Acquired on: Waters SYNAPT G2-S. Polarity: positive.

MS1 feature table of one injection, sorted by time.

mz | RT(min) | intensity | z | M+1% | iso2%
112.960 | 10.32 | 2.2e2 | - | - | -
172.128 | 10.32 | 1.7e2 | - | - | -
143.953 | 10.34 | 3.8e2 | - | - | -
181.105 | 10.34 | 2.1e2 | - | - | -
281.097 | 10.34 | 1.9e2 | - | - | -
137.091 | 10.34 | 1.9e2 | - | - | -
190.929 | 10.34 | 1.7e2 | - | - | -
341.200 | 10.34 | 1.3e2 | - | - | -
104.002 | 10.37 | 3.9e2 | - | - | -
243.081 | 10.37 | 3.6e2 | - | - | -
233.148 | 10.37 | 2.9e2 | - | - | -
94.959 | 10.37 | 2.4e2 | - | - | -
135.111 | 10.37 | 2.2e2 | - | - | -
153.122 | 10.37 | 2.0e2 | - | - | -
453.217 | 10.37 | 1.3e2 | - | - | -
213.143 | 10.39 | 3.8e2 | - | - | -
181.101 | 10.39 | 3.7e2 | - | - | -
317.137 | 10.39 | 3.4e2 | - | - | -
144.978 | 10.39 | 1.6e2 | - | - | -
174.143 | 10.41 | 3.8e2 | - | - | -
419.180 | 10.41 | 3.1e2 | - | - | -
142.982 | 10.41 | 2.9e2 | - | - | -
91.498 | 10.41 | 2.7e2 | - | - | -
267.194 | 10.41 | 2.7e2 | - | - | -
399.250 | 10.41 | 2.6e2 | - | - | -
214.914 | 10.41 | 2.5e2 | - | - | -
764.377 | 10.41 | 2.4e2 | - | - | -
335.187 | 10.41 | 2.3e2 | - | - | -
315.179 | 10.41 | 2.1e2 | - | - | -
277.176 | 10.44 | 4.6e2 | - | - | -
179.102 | 10.44 | 3.1e2 | - | - | -
729.339 | 10.44 | 2.9e2 | - | - | -
786.298 | 10.44 | 2.2e2 | - | - | -
321.245 | 10.44 | 2.0e2 | - | - | -
143.976 | 10.44 | 1.9e2 | - | - | -
367.216 | 10.44 | 1.9e2 | - | - | -
139.069 | 10.44 | 1.5e2 | - | - | -
236.164 | 10.47 | 4.2e2 | - | - | -
265.177 | 10.47 | 3.7e2 | - | - | -
191.101 | 10.47 | 2.4e2 | - | - | -
